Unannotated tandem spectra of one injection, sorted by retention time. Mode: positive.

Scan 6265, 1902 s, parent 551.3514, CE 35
210.265   22,
211.207   8,
324.190   100,
389.796   16,
412.229   8,
438.032   27,
461.945   6,
477.490   6,
485.415   8,
486.531   7,
493.956   7,
494.707   13,
501.425   7,
506.235   8,
529.944   9,
532.244   12,
539.765   6,
542.432   9

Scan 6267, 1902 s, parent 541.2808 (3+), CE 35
491.331   13,
509.677   6,
525.776   8,
680.060   5,
736.494   100

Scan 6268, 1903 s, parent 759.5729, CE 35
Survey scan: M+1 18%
281.040   35,
282.049   20,
326.327   16,
451.391   13,
465.867   34,
470.996   15,
478.362   20,
479.375   22,
496.236   100,
497.348   67,
502.578   57,
547.350   12,
570.317   13,
583.152   16,
587.426   17,
607.330   24,
611.744   34,
740.966   17

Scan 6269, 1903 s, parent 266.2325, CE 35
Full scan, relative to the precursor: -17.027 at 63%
166.076   8,
166.932   7,
174.152   4,
202.007   54,
203.083   3,
206.024   3,
223.169   5,
238.011   100,
249.049   8

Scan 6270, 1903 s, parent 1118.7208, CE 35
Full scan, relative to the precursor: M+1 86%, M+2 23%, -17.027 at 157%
375.972   50,
553.462   100,
585.547   70,
1112.175   76

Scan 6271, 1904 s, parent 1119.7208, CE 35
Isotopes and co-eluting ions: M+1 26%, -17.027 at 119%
891.098   32,
1040.158   100,
1075.508   82

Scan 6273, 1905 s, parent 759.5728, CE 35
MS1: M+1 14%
281.164   95,
414.852   42,
479.427   36,
496.702   69,
497.457   100,
505.216   41,
521.241   30,
577.783   26,
581.772   58,
583.693   28,
587.461   42,
631.354   29,
641.598   49,
644.386   26,
666.819   65,
712.763   48,
729.726   33,
735.121   73

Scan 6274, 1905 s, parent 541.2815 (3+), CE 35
491.383   14,
509.707   8,
525.721   6,
679.860   4,
736.507   100

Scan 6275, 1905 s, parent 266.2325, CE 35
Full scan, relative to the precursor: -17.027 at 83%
166.053   15,
167.016   7,
174.087   6,
174.976   4,
202.069   54,
222.205   5,
238.048   100,
248.280   8,
249.045   8,
258.060   7

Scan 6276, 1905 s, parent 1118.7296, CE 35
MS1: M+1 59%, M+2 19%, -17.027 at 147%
876.513   16,
889.667   39,
956.541   33,
981.975   100,
986.660   54,
1062.521   52,
1077.493   31,
1100.480   40

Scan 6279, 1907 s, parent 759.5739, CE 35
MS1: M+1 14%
293.075   11,
303.111   13,
478.292   26,
487.326   16,
496.269   15,
497.447   25,
502.253   76,
503.421   100,
504.193   12,
563.425   23,
574.607   17,
587.431   12,
639.425   27,
661.096   20,
668.517   29,
713.563   13,
722.256   27,
730.552   13

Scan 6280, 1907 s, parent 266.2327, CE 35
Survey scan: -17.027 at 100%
166.060   8,
166.999   6,
174.011   4,
202.036   63,
223.067   4,
238.014   100,
249.299   26,
257.988   5

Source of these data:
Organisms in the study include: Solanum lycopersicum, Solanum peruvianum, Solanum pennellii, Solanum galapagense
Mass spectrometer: LTQ-FT (Thermo Fisher Scientific)
Sample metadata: tissue: fruit; organism: Solanum peruvianum; cultivar: LA3858
Project: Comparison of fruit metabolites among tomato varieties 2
